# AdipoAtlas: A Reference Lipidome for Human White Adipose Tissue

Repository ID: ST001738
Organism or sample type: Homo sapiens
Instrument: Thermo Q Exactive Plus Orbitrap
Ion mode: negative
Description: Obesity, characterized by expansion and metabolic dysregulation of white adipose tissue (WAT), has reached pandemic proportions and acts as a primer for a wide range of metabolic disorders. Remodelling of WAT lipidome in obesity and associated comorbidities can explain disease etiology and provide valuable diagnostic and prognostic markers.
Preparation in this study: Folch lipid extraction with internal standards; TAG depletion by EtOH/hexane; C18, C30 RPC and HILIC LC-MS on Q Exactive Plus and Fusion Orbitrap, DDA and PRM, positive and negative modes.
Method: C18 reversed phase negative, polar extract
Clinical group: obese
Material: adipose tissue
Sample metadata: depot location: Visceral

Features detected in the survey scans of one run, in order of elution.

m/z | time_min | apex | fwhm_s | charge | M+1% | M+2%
479.796 | 0.51 | 7.3e4 | 3 | - | - | -
162.983 | 0.51 | 6.8e4 | 7 | - | - | -
844.584 | 0.51 | 6.8e4 | 3 | - | - | -
141.943 | 0.51 | 6.8e4 | 3 | - | - | -
778.646 | 0.51 | 6.3e4 | 2 | - | - | -
184.890 | 0.51 | 6.0e4 | 4 | - | - | -
337.059 | 0.51 | 5.7e4 | 2 | - | - | -
201.932 | 0.51 | 5.7e4 | 3 | - | - | -
153.997 | 0.51 | 5.6e4 | 5 | - | - | -
172.958 | 0.51 | 5.5e4 | 3 | - | - | -
119.939 | 0.51 | 5.5e4 | 3 | - | - | -
162.933 | 0.51 | 5.4e4 | 4 | - | - | -
105.936 | 0.51 | 5.4e4 | 8 | - | - | -
118.943 | 0.51 | 5.4e4 | 4 | - | - | -
185.933 | 0.51 | 5.3e4 | 5 | - | - | -
285.908 | 0.51 | 5.1e4 | 4 | - | - | -
425.778 | 0.51 | 4.7e4 | 5 | - | - | -
386.760 | 0.51 | 4.7e4 | 6 | - | - | -
282.840 | 0.51 | 4.4e4 | 6 | - | - | -
124.955 | 0.51 | 4.3e4 | 15 | - | - | -
193.926 | 0.51 | 4.3e4 | 3 | - | - | -
213.081 | 0.51 | 3.9e4 | 3 | - | - | -
552.723 | 0.52 | 9.8e5 | 3 | 1 | 42 | -
700.649 | 0.52 | 6.2e5 | 3 | 1 | 24 | 33
350.911 | 0.52 | 5.7e5 | 3 | - | - | -
434.757 | 0.52 | 4.7e5 | 3 | - | - | -
672.654 | 0.52 | 4.6e5 | 3 | 1 | 19 | 18
100.904 | 0.52 | 4.3e5 | 4 | - | - | -
436.755 | 0.52 | 3.0e5 | 3 | - | - | -
698.654 | 0.52 | 2.5e5 | 3 | 1 | 39 | -
138.907 | 0.52 | 2.3e5 | 17 | - | - | -
352.853 | 0.52 | 2.3e5 | 3 | - | - | -
123.009 | 0.52 | 1.7e5 | 10 | - | - | -
333.866 | 0.52 | 1.6e5 | 2 | - | - | -
558.714 | 0.52 | 1.6e5 | 4 | - | - | -
772.579 | 0.52 | 1.6e5 | 3 | - | - | -
362.875 | 0.52 | 1.6e5 | 3 | - | - | -
670.659 | 0.52 | 1.5e5 | 3 | 1 | 36 | -
550.728 | 0.52 | 1.3e5 | 3 | - | - | -
442.794 | 0.52 | 1.3e5 | 4 | - | - | -
162.878 | 0.52 | 1.3e5 | 2 | - | - | -
150.934 | 0.52 | 1.2e5 | 3 | - | - | -
104.929 | 0.52 | 1.2e5 | 3 | - | - | -
804.568 | 0.52 | 1.2e5 | 3 | - | - | -
229.937 | 0.52 | 1.1e5 | 3 | - | - | -
288.827 | 0.52 | 1.1e5 | 3 | - | - | -
279.861 | 0.52 | 1.1e5 | 4 | - | - | -
1064.439 | 0.52 | 1.0e5 | 2 | - | - | -
348.915 | 0.52 | 9.7e4 | 3 | - | - | -
316.858 | 0.52 | 9.6e4 | 3 | - | - | -
278.903 | 0.52 | 9.2e4 | 22 | - | - | -
848.580 | 0.52 | 8.8e4 | 2 | - | - | -
144.895 | 0.52 | 8.2e4 | 5 | - | - | -
584.713 | 0.52 | 7.5e4 | 2 | - | - | -
446.784 | 0.52 | 7.4e4 | 3 | - | - | -
414.799 | 0.52 | 7.0e4 | 3 | - | - | -
186.003 | 0.52 | 6.8e4 | 10 | - | - | -
432.762 | 0.52 | 6.5e4 | 3 | - | - | -
916.513 | 0.52 | 6.5e4 | 3 | - | - | -
278.873 | 0.52 | 6.0e4 | 3 | - | - | -
494.789 | 0.52 | 5.8e4 | 4 | - | - | -
144.893 | 0.52 | 5.5e4 | 5 | - | - | -
255.233 | 0.52 | 5.2e4 | 4 | - | - | -
296.864 | 0.52 | 5.0e4 | 3 | - | - | -
279.848 | 0.52 | 4.9e4 | 6 | - | - | -
470.765 | 0.52 | 4.9e4 | 6 | - | - | -
176.962 | 0.52 | 4.8e4 | 4 | - | - | -
770.583 | 0.52 | 4.6e4 | 3 | - | - | -
141.056 | 0.52 | 4.4e4 | 16 | - | - | -
498.784 | 0.53 | 3.6e5 | 4 | - | - | -
324.834 | 0.53 | 2.7e5 | 7 | - | - | -
162.844 | 0.53 | 2.0e5 | 2 | - | - | -
918.509 | 0.53 | 1.8e5 | 3 | 1 | 29 | 38
658.638 | 0.53 | 1.4e5 | 3 | - | - | -
626.648 | 0.53 | 1.4e5 | 3 | - | - | -
164.842 | 0.53 | 1.2e5 | 3 | - | - | -
157.087 | 0.53 | 1.1e5 | 13 | - | - | -
327.830 | 0.53 | 1.1e5 | 7 | - | - | -
124.004 | 0.53 | 1.1e5 | 9 | - | - | -
101.024 | 0.53 | 1.1e5 | 12 | - | - | -
571.709 | 0.53 | 7.9e4 | 3 | - | - | -
362.755 | 0.53 | 7.4e4 | 4 | - | - | -
704.645 | 0.53 | 7.1e4 | 3 | - | - | -
684.676 | 0.53 | 7.0e4 | 5 | - | - | -
802.573 | 0.53 | 6.3e4 | 3 | - | - | -
112.999 | 0.53 | 6.1e4 | 26 | - | - | -
111.009 | 0.53 | 5.5e4 | 10 | - | - | -
690.620 | 0.53 | 5.0e4 | 3 | - | - | -
112.004 | 0.53 | 4.9e4 | 16 | - | - | -
122.025 | 0.53 | 4.5e4 | 12 | - | - | -
400.756 | 0.53 | 4.5e4 | 7 | - | - | -
159.103 | 0.53 | 4.4e4 | 3 | - | - | -
198.023 | 0.53 | 4.2e4 | 11 | - | - | -
542.694 | 0.53 | 4.0e4 | 5 | - | - | -
169.087 | 0.53 | 3.7e4 | 18 | - | - | -
298.835 | 0.53 | 5.8e5 | 8 | - | - | -
252.829 | 0.53 | 1.5e5 | 8 | - | - | -
768.637 | 0.53 | 1.2e5 | 6 | - | - | -
612.747 | 0.53 | 1.2e5 | 6 | - | - | -
143.071 | 0.53 | 1.1e5 | 12 | - | - | -
296.840 | 0.53 | 8.6e4 | 7 | - | - | -
654.696 | 0.53 | 6.9e4 | 3 | - | - | -
414.755 | 0.53 | 6.1e4 | 6 | - | - | -
840.566 | 0.53 | 4.7e4 | 4 | - | - | -
198.803 | 0.54 | 2.1e5 | 4 | - | - | -
172.007 | 0.54 | 1.2e5 | 26 | - | - | -
398.760 | 0.54 | 1.2e5 | 7 | - | - | -
770.637 | 0.54 | 5.9e4 | 6 | - | - | -
305.864 | 0.54 | 5.3e4 | 3 | - | - | -
254.826 | 0.54 | 5.1e4 | 7 | - | - | -
464.776 | 0.54 | 4.3e4 | 5 | - | - | -
340.882 | 0.54 | 3.9e4 | 8 | - | - | -
467.819 | 0.54 | 3.8e4 | 7 | - | - | -
184.007 | 0.55 | 1.1e6 | 16 | - | - | -
228.070 | 0.55 | 5.3e5 | 27 | 1 | 11 | -
622.706 | 0.55 | 4.1e5 | 6 | 1 | 18 | 23
544.690 | 0.55 | 1.3e5 | 6 | - | - | -
538.746 | 0.55 | 1.2e5 | 8 | - | - | -
620.711 | 0.55 | 1.1e5 | 6 | 1 | 47 | -
836.624 | 0.55 | 5.1e4 | 6 | - | - | -
766.641 | 0.55 | 4.4e4 | 5 | - | - | -
300.832 | 0.56 | 1.6e5 | 9 | - | - | -
492.771 | 0.56 | 1.3e5 | 7 | - | - | -
152.978 | 0.56 | 1.3e5 | 14 | - | - | -
376.851 | 0.56 | 1.1e5 | 13 | - | - | -
221.025 | 0.56 | 7.1e4 | 21 | - | - | -
396.838 | 0.56 | 6.5e4 | 9 | - | - | -
402.851 | 0.56 | 4.6e4 | 8 | - | - | -
134.866 | 0.57 | 7.5e5 | 17 | - | - | -
476.776 | 0.57 | 7.1e5 | 8 | 1 | 9 | 14
466.816 | 0.57 | 3.6e5 | 9 | - | - | -
150.983 | 0.57 | 2.9e5 | 22 | - | - | -
297.827 | 0.57 | 2.1e5 | 9 | - | - | -
134.988 | 0.57 | 1.8e5 | 17 | - | - | -
606.734 | 0.57 | 8.5e4 | 8 | - | - | -
199.887 | 0.57 | 6.3e4 | 20 | - | - | -
141.001 | 0.57 | 5.6e4 | 15 | - | - | -
240.795 | 0.57 | 4.7e4 | 5 | - | - | -
522.768 | 0.57 | 4.7e4 | 4 | - | - | -
612.678 | 0.57 | 4.5e4 | 7 | - | - | -
474.781 | 0.58 | 1.5e5 | 8 | 1 | 37 | -
690.694 | 0.58 | 8.3e4 | 7 | - | - | -
616.769 | 0.58 | 5.0e4 | 7 | 1 | 45 | -
634.738 | 0.58 | 4.2e4 | 7 | - | - | -
404.846 | 0.59 | 2.8e5 | 13 | 1 | 7 | 15
534.804 | 0.59 | 2.5e5 | 14 | 1 | 13 | -
618.764 | 0.59 | 2.2e5 | 8 | - | - | -
304.909 | 0.59 | 1.9e5 | 21 | - | - | -
450.839 | 0.59 | 5.6e4 | 8 | - | - | -
198.803 | 0.60 | 1.6e5 | 2 | - | - | -
544.763 | 0.60 | 8.7e4 | 8 | - | - | -
466.747 | 0.60 | 8.0e4 | 8 | - | - | -
686.751 | 0.60 | 5.7e4 | 9 | - | - | -
752.664 | 0.60 | 4.8e4 | 5 | - | - | -
224.039 | 0.60 | 4.7e4 | 21 | - | - | -
473.836 | 0.60 | 4.7e4 | 15 | - | - | -
464.821 | 0.60 | 4.5e4 | 8 | - | - | -
315.825 | 0.60 | 4.4e4 | 11 | - | - | -
532.809 | 0.60 | 4.1e4 | 13 | - | - | -
321.890 | 0.60 | 3.9e4 | 19 | - | - | -
318.798 | 0.60 | 1.7e5 | 12 | - | - | -
560.758 | 0.60 | 4.4e4 | 7 | - | - | -
318.891 | 0.60 | 4.1e4 | 22 | - | - | -
456.788 | 0.61 | 5.7e4 | 12 | - | - | -
197.890 | 0.62 | 1.5e5 | 21 | - | - | -
521.774 | 0.62 | 9.0e4 | 16 | - | - | -
342.815 | 0.62 | 6.8e4 | 17 | - | - | -
488.808 | 0.62 | 6.5e4 | 16 | - | - | -
620.764 | 0.62 | 4.9e4 | 8 | - | - | -
420.841 | 0.62 | 4.2e4 | 17 | - | - | -
320.886 | 0.63 | 6.4e5 | 20 | - | - | -
472.833 | 0.63 | 5.0e5 | 16 | - | - | -
316.801 | 0.63 | 2.6e5 | 13 | 1 | 9 | -
153.900 | 0.63 | 8.6e4 | 22 | - | - | -
185.011 | 0.63 | 8.0e4 | 15 | - | - | -
109.029 | 0.63 | 6.6e4 | 35 | - | - | -
470.838 | 0.63 | 6.5e4 | 13 | 1 | 48 | -
524.775 | 0.63 | 6.0e4 | 16 | - | - | -
117.019 | 0.63 | 5.0e4 | 25 | - | - | -
288.806 | 0.63 | 4.2e4 | 15 | - | - | -
238.757 | 0.63 | 3.9e4 | 19 | - | - | -
444.826 | 0.63 | 3.8e4 | 12 | - | - | -
328.665 | 0.63 | 3.7e4 | 18 | - | - | -
540.821 | 0.64 | 1.4e5 | 17 | - | - | -
462.805 | 0.64 | 9.4e4 | 17 | - | - | -
330.663 | 0.64 | 6.7e4 | 17 | - | - | -
294.880 | 0.64 | 4.9e4 | 17 | - | - | -
334.658 | 0.65 | 3.8e4 | 18 | - | - | -
258.916 | 0.66 | 4.0e5 | 21 | 1 | 5 | -
308.769 | 0.66 | 4.0e4 | 13 | - | - | -
602.792 | 0.66 | 9.6e4 | 16 | - | - | -
394.817 | 0.66 | 4.0e4 | 12 | - | - | -
410.803 | 0.66 | 3.9e4 | 15 | - | - | -
234.761 | 0.68 | 4.9e5 | 20 | - | - | -
230.766 | 0.69 | 5.9e5 | 20 | - | - | -
236.759 | 0.69 | 1.6e5 | 20 | - | - | -
310.858 | 0.69 | 1.2e5 | 17 | - | - | -
176.962 | 0.70 | 6.0e4 | 20 | - | - | -
346.890 | 0.70 | 5.1e4 | 19 | - | - | -
608.809 | 0.71 | 6.4e4 | 17 | - | - | -
